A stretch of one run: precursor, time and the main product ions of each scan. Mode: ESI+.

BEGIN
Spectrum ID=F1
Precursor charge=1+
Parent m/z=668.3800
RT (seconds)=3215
223.0533 | 10
224.0567 | 8
272.2108 | 5
279.1161 | 9
280.1197 | 10
434.1600 | 13
435.1624 | 12
454.1292 | 11
455.1317 | 12
510.1926 | 21
511.1946 | 34
567.2587 | 6
622.3175 | 14
623.3215 | 100
END

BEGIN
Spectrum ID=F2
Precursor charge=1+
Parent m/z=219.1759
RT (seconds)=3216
107.1119 | 12
110.9745 | 6
131.0472 | 5
135.0297 | 24
141.0216 | 87
142.1505 | 8
147.0702 | 11
151.1567 | 11
163.1450 | 36
176.1512 | 8
177.0688 | 34
201.2225 | 45
203.2278 | 100
END

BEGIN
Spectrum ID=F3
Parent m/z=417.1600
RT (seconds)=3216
117.0109 | 37
147.0217 | 10
147.1180 | 5
165.0324 | 11
181.0358 | 2
210.9935 | 3
215.0849 | 2
229.0043 | 9
305.0363 | 5
331.0885 | 3
361.0993 | 20
387.1514 | 4
417.1621 | 100
END

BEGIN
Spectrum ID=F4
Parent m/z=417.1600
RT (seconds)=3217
146.9950 | 5
165.0068 | 5
211.0284 | 4
304.9942 | 11
335.1709 | 7
361.1071 | 100
387.1620 | 9
399.4128 | 4
END

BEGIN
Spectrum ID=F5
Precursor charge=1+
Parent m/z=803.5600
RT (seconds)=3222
184.0741 | 7
208.7961 | 6
219.1759 | 100
220.1793 | 82
221.1817 | 15
266.2561 | 6
370.1860 | 9
397.0335 | 6
430.7732 | 6
453.1157 | 7
510.1736 | 6
519.7056 | 6
663.7153 | 6
686.9152 | 8
END

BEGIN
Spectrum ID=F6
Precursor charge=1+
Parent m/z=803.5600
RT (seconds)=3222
203.1730 | 6
204.1708 | 5
219.1426 | 100
220.1875 | 77
221.1795 | 14
729.7150 | 4
730.5433 | 12
747.5787 | 7
785.9077 | 19
786.5679 | 49
END

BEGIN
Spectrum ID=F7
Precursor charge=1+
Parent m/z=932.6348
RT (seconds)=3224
309.1915 | 26
312.9042 | 21
427.2632 | 19
553.4652 | 21
621.5347 | 42
661.6782 | 48
724.7190 | 19
749.7462 | 31
758.7081 | 20
872.8058 | 20
874.6146 | 100
896.7574 | 36
900.7783 | 22
915.6646 | 71
END

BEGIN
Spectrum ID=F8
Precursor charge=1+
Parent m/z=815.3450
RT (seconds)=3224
116.9689 | 30
184.0746 | 19
195.0375 | 100
219.1759 | 5
END

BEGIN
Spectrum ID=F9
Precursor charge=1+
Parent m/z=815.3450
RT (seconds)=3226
184.0611 | 5
195.0003 | 100
630.4749 | 11
658.5226 | 9
686.4188 | 14
END

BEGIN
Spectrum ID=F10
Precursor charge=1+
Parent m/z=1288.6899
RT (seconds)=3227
583.2056 | 5
606.2888 | 6
627.3200 | 5
652.1918 | 7
667.4686 | 26
668.4390 | 34
669.4014 | 13
683.2455 | 100
684.3019 | 58
685.4522 | 15
841.4666 | 5
1179.7300 | 6
1231.6376 | 7
1270.8345 | 8
END

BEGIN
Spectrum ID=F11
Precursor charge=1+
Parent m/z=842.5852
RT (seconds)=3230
184.0744 | 100
200.8674 | 7
217.1931 | 8
219.1762 | 40
259.1714 | 45
260.1743 | 27
275.0748 | 8
344.2244 | 8
406.1989 | 16
453.1256 | 8
488.0262 | 7
583.3136 | 7
624.3705 | 47
625.3768 | 8
END

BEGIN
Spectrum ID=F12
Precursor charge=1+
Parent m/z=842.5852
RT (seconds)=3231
406.2455 | 17
503.2339 | 10
599.3798 | 11
624.4399 | 100
625.4608 | 18
655.4111 | 19
786.4702 | 13
787.4962 | 21
796.5610 | 12
806.6143 | 16
807.7208 | 19
823.6372 | 12
824.7163 | 62
825.7465 | 39
END

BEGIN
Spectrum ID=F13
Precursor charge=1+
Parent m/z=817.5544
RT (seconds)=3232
219.1339 | 11
576.2759 | 94
631.7612 | 20
632.3854 | 100
687.6448 | 6
688.4431 | 27
END

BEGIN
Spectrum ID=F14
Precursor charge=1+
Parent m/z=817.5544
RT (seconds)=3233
219.1479 | 10
576.2935 | 81
632.2936 | 100
687.5775 | 4
688.4126 | 23
END

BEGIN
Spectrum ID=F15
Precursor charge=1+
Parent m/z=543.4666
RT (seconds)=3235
337.0326 | 7
411.4058 | 5
417.4016 | 5
433.3995 | 4
471.5623 | 12
487.2381 | 8
495.3173 | 5
496.4338 | 23
508.4998 | 60
525.5038 | 100
526.4561 | 82
527.2504 | 9
534.8746 | 4
END

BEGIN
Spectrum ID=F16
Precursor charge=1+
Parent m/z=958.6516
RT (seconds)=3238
338.3115 | 7
621.4193 | 100
632.9043 | 6
675.5079 | 14
681.2899 | 6
687.7063 | 11
749.0519 | 6
796.6842 | 8
817.5435 | 7
885.8446 | 6
900.6764 | 6
923.9324 | 6
941.1058 | 17
941.7241 | 24
END

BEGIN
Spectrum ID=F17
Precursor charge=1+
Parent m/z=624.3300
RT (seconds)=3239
147.1179 | 4
148.1215 | 3
190.1685 | 1
244.9994 | 3
247.0035 | 2
296.1144 | 1
377.0938 | 1
378.0972 | 2
379.0994 | 3
433.1577 | 6
434.1604 | 17
435.1630 | 26
436.1656 | 10
624.3242 | 100
END

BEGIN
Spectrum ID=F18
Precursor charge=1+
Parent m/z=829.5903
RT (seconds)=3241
184.0746 | 6
219.1760 | 100
610.3547 | 6
END

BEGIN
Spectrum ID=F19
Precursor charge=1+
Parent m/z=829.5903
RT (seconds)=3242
203.1375 | 6
219.0908 | 100
610.4481 | 9
611.3332 | 8
623.4886 | 6
801.6721 | 6
811.5135 | 13
812.5554 | 5
END

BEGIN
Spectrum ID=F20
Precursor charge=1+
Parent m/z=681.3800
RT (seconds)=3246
621.2977 | 17
622.4221 | 100
625.3474 | 5
627.2613 | 5
628.2591 | 5
646.3887 | 10
663.4011 | 10
664.5625 | 4
672.8190 | 5
END

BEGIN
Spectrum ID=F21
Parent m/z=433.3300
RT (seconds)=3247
127.0477 | 6
141.0816 | 5
215.0993 | 5
222.9829 | 5
244.9779 | 8
275.0417 | 4
279.1035 | 15
289.1761 | 5
293.1519 | 8
307.1830 | 5
320.9853 | 19
377.1013 | 100
378.0204 | 5
END

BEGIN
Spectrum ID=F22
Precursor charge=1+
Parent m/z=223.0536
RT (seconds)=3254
141.1706 | 9
149.1400 | 10
157.1384 | 11
159.1209 | 34
165.1755 | 8
177.1266 | 6
183.0659 | 14
187.0579 | 6
195.1439 | 6
205.0591 | 100
206.1169 | 5
207.0816 | 18
END

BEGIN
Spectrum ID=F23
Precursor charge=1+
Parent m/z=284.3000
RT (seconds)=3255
136.1777 | 3
153.1959 | 3
177.2007 | 3
185.0250 | 3
186.1880 | 5
228.2112 | 5
248.2438 | 7
249.2682 | 33
267.2705 | 56
284.2988 | 100
END

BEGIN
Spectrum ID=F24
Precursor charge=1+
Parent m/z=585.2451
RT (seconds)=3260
211.1751 | 20
339.9726 | 16
568.1557 | 100
END

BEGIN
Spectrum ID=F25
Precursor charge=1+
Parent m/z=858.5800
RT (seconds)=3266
237.1666 | 12
275.3167 | 12
576.3219 | 17
620.1323 | 51
634.1683 | 25
718.0382 | 15
746.4933 | 26
788.4177 | 32
799.6733 | 26
802.4683 | 100
803.4404 | 17
823.3086 | 28
840.8420 | 35
841.6973 | 42
END

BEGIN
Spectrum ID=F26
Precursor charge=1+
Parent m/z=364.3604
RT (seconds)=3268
100.1228 | 100
329.3221 | 6
346.2196 | 8
347.3651 | 19
END

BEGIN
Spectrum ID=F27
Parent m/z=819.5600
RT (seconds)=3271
219.2378 | 5
522.3112 | 5
578.3783 | 5
602.5874 | 5
634.4134 | 5
688.5094 | 6
689.4906 | 42
690.4512 | 100
745.5720 | 25
746.4819 | 73
763.4320 | 26
764.3159 | 8
801.5184 | 10
802.5455 | 17
END

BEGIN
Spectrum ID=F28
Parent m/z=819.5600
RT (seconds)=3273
633.6044 | 5
688.3226 | 5
689.5076 | 38
690.4576 | 100
744.6389 | 9
746.3397 | 82
763.3922 | 29
764.5056 | 6
801.6646 | 11
802.6549 | 12
END

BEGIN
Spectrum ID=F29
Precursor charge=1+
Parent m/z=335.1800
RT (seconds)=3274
205.0077 | 6
213.0840 | 8
215.1817 | 9
223.0864 | 18
243.1102 | 47
271.1607 | 47
277.1681 | 9
279.0971 | 100
281.1113 | 9
317.2957 | 18
END

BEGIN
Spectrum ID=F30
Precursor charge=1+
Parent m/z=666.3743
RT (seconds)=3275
271.2079 | 7
279.1167 | 9
335.1800 | 10
433.1576 | 5
453.1263 | 7
509.1892 | 40
565.2525 | 17
621.3153 | 100
END

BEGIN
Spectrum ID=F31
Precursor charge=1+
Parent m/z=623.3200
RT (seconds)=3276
147.1179 | 3
148.1214 | 2
189.1655 | 1
239.0490 | 1
244.9992 | 2
295.1110 | 1
296.1143 | 1
377.0945 | 2
378.0973 | 2
379.0998 | 1
433.1576 | 11
434.1606 | 19
435.1634 | 10
623.3223 | 100
END

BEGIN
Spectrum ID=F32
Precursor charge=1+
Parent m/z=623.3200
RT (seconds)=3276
336.1338 | 4
352.2366 | 4
377.1492 | 7
378.1464 | 6
417.1853 | 25
433.2106 | 32
434.1908 | 56
435.1561 | 15
454.1625 | 5
510.2472 | 15
511.2227 | 19
566.3307 | 20
567.2907 | 41
623.3162 | 100
END

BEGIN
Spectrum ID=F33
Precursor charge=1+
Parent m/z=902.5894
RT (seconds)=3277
486.6937 | 39
516.2076 | 23
605.5956 | 19
618.6140 | 34
620.8237 | 30
621.4290 | 39
628.6360 | 19
740.6068 | 23
842.5439 | 56
846.6740 | 53
857.6167 | 28
866.8995 | 27
884.7480 | 37
885.7744 | 100
END

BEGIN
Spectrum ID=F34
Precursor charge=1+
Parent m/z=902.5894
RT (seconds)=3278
370.2868 | 30
486.4469 | 36
497.3328 | 26
597.3384 | 32
621.3772 | 100
684.3839 | 34
820.3276 | 51
841.7329 | 31
846.6702 | 52
857.7118 | 64
870.5986 | 41
885.0494 | 24
885.9484 | 67
893.2091 | 30
END

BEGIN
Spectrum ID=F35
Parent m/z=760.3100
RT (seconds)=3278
184.0748 | 23
314.3077 | 36
508.0240 | 2
760.3077 | 100
END

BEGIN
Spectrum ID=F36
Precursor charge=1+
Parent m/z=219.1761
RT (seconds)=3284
107.1032 | 13
109.1474 | 6
121.1226 | 15
135.1697 | 23
137.1382 | 17
140.9314 | 98
161.1725 | 25
201.1465 | 31
203.1947 | 100
203.8866 | 16
END

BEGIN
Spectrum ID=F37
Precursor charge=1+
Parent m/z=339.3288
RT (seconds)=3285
95.0864 | 64
97.1020 | 39
109.1021 | 48
111.1178 | 24
123.1179 | 30
125.1334 | 6
137.1335 | 16
151.1494 | 6
165.1652 | 4
247.2437 | 4
249.2599 | 10
267.2705 | 39
285.2813 | 69
339.3259 | 100
END

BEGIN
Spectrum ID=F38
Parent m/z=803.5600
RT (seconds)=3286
120.9187 | 5
184.0733 | 8
213.0129 | 5
219.1760 | 100
220.1793 | 92
221.1820 | 12
279.7436 | 5
329.3219 | 7
414.9411 | 6
436.8824 | 7
445.2548 | 5
509.1745 | 9
513.5192 | 6
634.4362 | 6
END

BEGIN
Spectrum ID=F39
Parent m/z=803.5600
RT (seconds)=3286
203.1611 | 7
219.1141 | 100
220.0792 | 72
221.0920 | 17
561.3022 | 5
730.3622 | 15
786.3773 | 64
END

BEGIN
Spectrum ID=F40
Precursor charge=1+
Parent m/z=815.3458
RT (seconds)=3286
116.9690 | 30
184.0748 | 13
195.0377 | 100
END

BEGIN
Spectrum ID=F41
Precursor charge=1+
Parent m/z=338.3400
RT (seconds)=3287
81.0788 | 6
111.1089 | 7
137.0435 | 8
151.1802 | 5
195.2474 | 5
226.2569 | 5
247.2665 | 8
249.2680 | 13
265.2807 | 10
267.2386 | 54
268.2817 | 6
285.2512 | 100
303.2990 | 50
321.3160 | 97
END

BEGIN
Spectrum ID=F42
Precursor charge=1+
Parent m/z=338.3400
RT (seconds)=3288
97.0785 | 11
109.1428 | 5
123.1523 | 8
149.1847 | 5
163.1598 | 5
198.2148 | 5
247.2910 | 8
254.3051 | 6
267.2693 | 71
285.3023 | 100
286.0517 | 6
303.3246 | 46
321.3278 | 99
322.3526 | 7
END

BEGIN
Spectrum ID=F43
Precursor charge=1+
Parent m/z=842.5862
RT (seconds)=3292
406.1884 | 24
624.3928 | 94
625.4584 | 57
636.5607 | 24
680.3131 | 25
702.5804 | 38
757.8494 | 25
782.6001 | 24
784.6261 | 32
786.2214 | 46
787.2444 | 41
807.5374 | 36
824.4387 | 100
825.6818 | 65
END

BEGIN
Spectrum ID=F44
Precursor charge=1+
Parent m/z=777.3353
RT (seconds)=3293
387.3183 | 10
390.3828 | 16
391.3617 | 18
392.2856 | 15
451.2401 | 9
643.3537 | 15
653.9666 | 9
655.3307 | 13
657.2389 | 11
721.4093 | 13
733.6910 | 11
759.2070 | 67
760.3278 | 100
769.0530 | 10
END

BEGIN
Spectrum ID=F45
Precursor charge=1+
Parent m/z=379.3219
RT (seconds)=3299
153.1428 | 4
261.3185 | 4
311.2702 | 35
322.3031 | 6
323.2621 | 10
325.2582 | 5
343.3859 | 30
344.3835 | 10
361.3518 | 100
362.3346 | 22
END

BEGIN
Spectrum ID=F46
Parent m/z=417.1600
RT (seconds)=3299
117.0110 | 47
147.0218 | 11
147.1180 | 5
165.0325 | 13
181.0360 | 2
199.0469 | 2
210.9937 | 3
215.0850 | 2
229.0043 | 9
305.0363 | 5
331.0888 | 5
361.0993 | 24
387.1519 | 6
417.1623 | 100
END

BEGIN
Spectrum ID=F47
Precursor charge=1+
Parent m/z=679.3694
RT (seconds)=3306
156.1671 | 18
184.0012 | 21
339.0941 | 21
341.1197 | 39
353.4188 | 35
373.3729 | 51
510.5007 | 20
567.4343 | 19
577.4089 | 31
586.6121 | 18
621.3300 | 26
651.4941 | 25
661.6813 | 100
662.4658 | 29
END

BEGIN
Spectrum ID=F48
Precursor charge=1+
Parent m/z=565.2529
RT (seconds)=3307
271.2464 | 8
279.0886 | 6
281.2631 | 11
309.2859 | 12
327.3174 | 5
335.1212 | 17
453.1259 | 7
509.2018 | 100
END

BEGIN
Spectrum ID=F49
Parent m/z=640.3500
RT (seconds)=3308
433.2005 | 10
434.1617 | 14
577.6543 | 5
581.6826 | 4
583.3047 | 6
584.2776 | 25
621.7062 | 7
622.5878 | 20
623.3737 | 100
END

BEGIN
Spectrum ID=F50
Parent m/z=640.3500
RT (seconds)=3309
359.1770 | 6
388.2819 | 6
433.1877 | 6
434.2995 | 14
583.4103 | 5
584.3463 | 30
622.3613 | 22
623.4330 | 100
END

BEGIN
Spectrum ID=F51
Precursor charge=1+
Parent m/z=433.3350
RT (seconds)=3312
85.1045 | 51
127.0339 | 82
141.0861 | 81
149.0352 | 9
275.0541 | 86
289.0502 | 100
293.1354 | 39
307.1615 | 31
321.0407 | 9
377.1075 | 18
END

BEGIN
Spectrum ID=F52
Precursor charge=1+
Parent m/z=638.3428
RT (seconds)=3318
178.9104 | 6
192.1909 | 6
348.0090 | 6
393.0834 | 6
439.8316 | 6
453.0902 | 9
509.1798 | 9
525.1832 | 7
526.1865 | 31
565.2419 | 10
581.2540 | 14
582.2493 | 100
608.5401 | 6
635.8201 | 6
END

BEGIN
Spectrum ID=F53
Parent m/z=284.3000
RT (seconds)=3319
142.0912 | 6
143.0989 | 5
151.1643 | 4
157.1689 | 5
158.1613 | 13
178.2004 | 4
228.2735 | 6
247.2387 | 7
249.2759 | 56
266.3016 | 21
267.2696 | 100
END

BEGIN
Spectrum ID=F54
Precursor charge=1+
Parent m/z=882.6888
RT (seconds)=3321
446.2446 | 75
507.6637 | 35
523.9531 | 36
537.4128 | 45
622.5056 | 38
626.4916 | 51
646.3530 | 38
664.4841 | 100
697.4296 | 45
795.6132 | 46
797.4812 | 42
822.6882 | 35
824.4666 | 35
865.7371 | 79
END

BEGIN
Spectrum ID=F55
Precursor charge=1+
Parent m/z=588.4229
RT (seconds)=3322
152.0077 | 66
185.0162 | 16
193.0499 | 31
194.0558 | 23
219.1760 | 100
249.1146 | 44
250.1169 | 46
251.1181 | 30
266.1451 | 19
277.1838 | 23
278.1860 | 32
370.1743 | 56
379.8387 | 15
581.0412 | 15
END

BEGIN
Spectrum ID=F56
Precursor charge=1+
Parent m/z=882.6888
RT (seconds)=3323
446.1896 | 22
478.3541 | 16
627.6216 | 26
656.3422 | 18
664.4965 | 100
665.4257 | 29
668.7314 | 19
729.7256 | 23
757.1481 | 19
824.6575 | 17
837.4714 | 20
847.2389 | 17
865.3536 | 51
870.9731 | 33
END

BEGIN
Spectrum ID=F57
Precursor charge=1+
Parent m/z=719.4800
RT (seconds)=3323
130.8759 | 4
153.8056 | 4
184.0749 | 100
185.0779 | 11
280.8945 | 4
522.1688 | 5
END

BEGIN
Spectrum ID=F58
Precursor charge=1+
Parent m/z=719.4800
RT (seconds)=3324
184.0620 | 55
353.2322 | 11
463.4767 | 12
470.4611 | 13
525.6627 | 11
548.5190 | 15
578.5294 | 90
607.3627 | 17
611.6500 | 13
663.4329 | 100
664.3348 | 13
683.7183 | 12
701.5931 | 71
702.5504 | 37
END

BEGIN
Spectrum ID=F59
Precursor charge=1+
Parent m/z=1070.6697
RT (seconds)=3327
565.5391 | 29
627.4725 | 31
634.2714 | 41
643.3367 | 40
652.0514 | 28
786.5804 | 26
852.3142 | 37
873.3721 | 28
957.6556 | 42
1005.4221 | 36
1013.5302 | 51
1014.7961 | 100
1053.0343 | 52
1054.8695 | 35
END

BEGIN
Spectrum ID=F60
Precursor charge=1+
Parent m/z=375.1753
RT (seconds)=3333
263.0493 | 63
319.1122 | 100
375.1755 | 42
END

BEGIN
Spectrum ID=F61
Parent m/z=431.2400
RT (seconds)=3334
98.9851 | 11
319.1118 | 29
375.1750 | 100
END

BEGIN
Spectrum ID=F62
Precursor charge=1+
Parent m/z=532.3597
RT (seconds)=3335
319.1120 | 14
375.1752 | 100
431.2381 | 28
END

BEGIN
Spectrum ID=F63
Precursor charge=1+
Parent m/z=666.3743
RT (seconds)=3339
271.2076 | 6
279.1165 | 9
335.1797 | 11
433.1573 | 5
453.1258 | 6
509.1889 | 41
565.2521 | 17
621.3149 | 100
END

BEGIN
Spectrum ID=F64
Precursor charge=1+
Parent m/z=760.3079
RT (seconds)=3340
184.0748 | 35
314.3077 | 92
760.3081 | 100
END

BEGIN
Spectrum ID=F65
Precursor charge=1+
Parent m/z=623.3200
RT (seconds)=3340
147.1179 | 3
148.1212 | 2
190.1692 | 1
244.9992 | 2
295.1129 | 1
296.1148 | 1
321.0315 | 1
377.0932 | 2
378.0974 | 2
379.1010 | 1
433.1573 | 12
434.1604 | 22
435.1628 | 9
623.3209 | 100
END

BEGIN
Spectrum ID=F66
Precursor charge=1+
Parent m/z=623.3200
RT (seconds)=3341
336.1622 | 4
361.0929 | 15
416.3453 | 6
417.1659 | 100
433.1438 | 15
434.1573 | 23
435.1906 | 6
510.2305 | 10
511.2187 | 14
566.3024 | 17
567.2545 | 43
END

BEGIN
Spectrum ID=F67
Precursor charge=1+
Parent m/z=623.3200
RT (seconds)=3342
272.2005 | 4
361.0985 | 15
416.3104 | 4
417.1948 | 100
433.1926 | 15
434.1794 | 22
435.1945 | 7
510.2651 | 11
511.2710 | 17
566.3383 | 18
567.3308 | 43
END

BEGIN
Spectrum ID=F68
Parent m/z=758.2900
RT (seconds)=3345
97.1020 | 8
111.1178 | 5
184.0748 | 42
476.0339 | 100
508.0247 | 4
520.0239 | 96
758.2917 | 6
END

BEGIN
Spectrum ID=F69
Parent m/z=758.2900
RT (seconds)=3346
184.1236 | 8
294.2899 | 10
476.1355 | 10
520.0386 | 100
534.1436 | 10
590.1084 | 11
604.2209 | 17
618.1175 | 18
632.1884 | 26
646.2802 | 24
660.2000 | 26
674.1726 | 26
688.2427 | 21
702.2455 | 20
END

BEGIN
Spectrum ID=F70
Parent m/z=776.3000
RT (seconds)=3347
184.0746 | 100
185.0773 | 11
294.2813 | 84
311.2792 | 17
312.2834 | 19
326.3273 | 6
327.3286 | 7
420.2706 | 4
476.0319 | 19
520.0262 | 17
END

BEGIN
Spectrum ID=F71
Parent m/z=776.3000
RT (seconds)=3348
184.0920 | 10
268.3071 | 5
294.2651 | 82
310.3452 | 6
311.3456 | 21
312.2690 | 53
387.3065 | 10
390.4256 | 25
392.2845 | 9
635.6082 | 6
720.4708 | 4
757.5614 | 6
758.3760 | 100
759.6200 | 21
END

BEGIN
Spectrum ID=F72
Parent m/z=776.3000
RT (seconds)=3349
184.1135 | 11
294.2927 | 50
310.3665 | 4
311.3286 | 18
312.3395 | 40
387.3753 | 5
390.3930 | 22
392.3996 | 12
635.5362 | 6
731.7993 | 7
758.4381 | 100
759.5983 | 8
END

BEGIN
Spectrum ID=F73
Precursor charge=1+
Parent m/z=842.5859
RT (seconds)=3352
360.2513 | 15
406.1277 | 26
623.5449 | 13
624.5042 | 100
625.5857 | 49
635.4874 | 14
644.5802 | 12
766.8889 | 12
779.6165 | 14
783.6238 | 12
786.4957 | 13
787.4102 | 49
807.5828 | 22
824.6802 | 50
END

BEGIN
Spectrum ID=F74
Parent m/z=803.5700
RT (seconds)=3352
203.1004 | 7
204.1487 | 8
219.1224 | 100
220.1421 | 95
221.2047 | 23
561.5039 | 4
729.5912 | 6
730.5465 | 14
784.9454 | 6
785.9738 | 24
786.6034 | 44
END

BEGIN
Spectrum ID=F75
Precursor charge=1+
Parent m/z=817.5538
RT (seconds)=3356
219.1785 | 36
526.3596 | 11
554.5649 | 6
576.2932 | 100
631.2398 | 5
632.3320 | 75
688.4213 | 68
744.0011 | 5
744.6155 | 28
761.6121 | 4
772.5570 | 68
799.7272 | 4
800.5557 | 19
END

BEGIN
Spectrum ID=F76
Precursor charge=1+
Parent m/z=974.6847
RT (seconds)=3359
354.3544 | 100
621.4041 | 87
701.5665 | 4
914.6344 | 5
END

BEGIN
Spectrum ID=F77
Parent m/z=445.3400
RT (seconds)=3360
99.0448 | 12
139.0274 | 65
141.1060 | 36
148.9705 | 10
287.0394 | 32
289.1266 | 43
305.1106 | 13
307.1356 | 100
389.2152 | 6
417.4881 | 5
427.3694 | 26
429.0367 | 61
END

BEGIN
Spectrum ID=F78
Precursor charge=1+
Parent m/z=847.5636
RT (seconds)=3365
97.0657 | 8
163.1130 | 5
205.1604 | 20
219.1761 | 100
334.1789 | 8
552.3479 | 16
770.5153 | 7
END

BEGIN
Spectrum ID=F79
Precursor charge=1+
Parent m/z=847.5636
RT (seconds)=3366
219.1249 | 12
552.3365 | 65
770.4973 | 100
798.6334 | 5
812.4944 | 5
END

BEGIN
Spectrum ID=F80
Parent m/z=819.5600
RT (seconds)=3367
219.1359 | 8
576.3578 | 11
577.3573 | 32
578.3589 | 35
602.3487 | 9
632.7153 | 7
633.4287 | 15
634.3528 | 33
689.3009 | 14
690.4662 | 29
764.6205 | 8
774.3512 | 100
801.6479 | 8
802.7605 | 13
END

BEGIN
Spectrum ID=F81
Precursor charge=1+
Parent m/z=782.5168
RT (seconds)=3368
184.0749 | 17
219.1761 | 100
260.1667 | 52
303.1729 | 25
346.1790 | 37
END

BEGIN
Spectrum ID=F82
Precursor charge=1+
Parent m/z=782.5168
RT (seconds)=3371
219.1512 | 6
260.1344 | 45
303.1524 | 9
346.1565 | 46
564.3354 | 100
END

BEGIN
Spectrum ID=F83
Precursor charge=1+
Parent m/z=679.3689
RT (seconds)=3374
311.3573 | 20
365.2008 | 20
373.0626 | 40
511.1945 | 21
563.7549 | 18
616.7710 | 27
619.4980 | 37
623.4384 | 24
629.4449 | 29
634.6427 | 27
635.7589 | 20
643.4671 | 19
661.5823 | 100
662.4661 | 37
END

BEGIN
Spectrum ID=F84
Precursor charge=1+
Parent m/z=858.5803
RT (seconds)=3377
195.1236 | 33
620.0872 | 70
620.9848 | 39
653.4086 | 29
746.3595 | 26
774.4175 | 26
799.6017 | 26
800.7555 | 24
801.6620 | 32
802.5508 | 100
803.5081 | 36
840.2738 | 24
840.9611 | 42
841.7861 | 35
END

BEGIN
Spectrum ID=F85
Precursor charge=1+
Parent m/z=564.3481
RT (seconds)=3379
219.1759 | 100
260.1664 | 27
346.1786 | 23
END

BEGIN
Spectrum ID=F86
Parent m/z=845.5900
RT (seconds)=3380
163.1129 | 4
184.0744 | 5
217.1600 | 21
219.1758 | 100
260.1670 | 7
346.1791 | 11
564.3449 | 4
END

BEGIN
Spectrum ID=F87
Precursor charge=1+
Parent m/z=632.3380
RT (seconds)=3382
156.0841 | 4
163.1256 | 7
174.0686 | 43
325.3254 | 7
347.2455 | 13
440.3842 | 100
441.4763 | 32
569.5106 | 7
576.2596 | 12
596.5876 | 5
613.5706 | 16
614.6205 | 15
615.4371 | 10
END

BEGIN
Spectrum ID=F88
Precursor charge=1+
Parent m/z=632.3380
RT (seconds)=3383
163.1361 | 6
174.1760 | 31
347.2166 | 9
440.3971 | 100
441.5325 | 36
569.6146 | 4
576.3793 | 11
587.3885 | 5
613.5511 | 9
614.6036 | 10
615.5372 | 5
END

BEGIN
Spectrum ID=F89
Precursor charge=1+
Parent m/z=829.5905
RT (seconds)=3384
203.1064 | 4
219.1022 | 100
773.4525 | 10
783.8038 | 5
811.4607 | 15
812.6306 | 12
END

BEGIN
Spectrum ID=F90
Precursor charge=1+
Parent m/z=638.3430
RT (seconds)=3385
393.0880 | 9
394.0864 | 5
525.1819 | 8
526.1880 | 24
581.2484 | 13
582.2501 | 100
616.3137 | 5
END

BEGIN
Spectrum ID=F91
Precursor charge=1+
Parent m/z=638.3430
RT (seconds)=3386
581.1957 | 12
582.2531 | 80
621.3530 | 100
END

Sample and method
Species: Mus musculus
Acquired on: LTQ Orbitrap Velos
Preparation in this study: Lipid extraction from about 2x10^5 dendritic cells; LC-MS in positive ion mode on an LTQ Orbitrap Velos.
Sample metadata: treatment: mock inoculum; method: lipidomics, positive mode, LTQ Orbitrap Velos; material: dendritic cells; time: 4 h
Project: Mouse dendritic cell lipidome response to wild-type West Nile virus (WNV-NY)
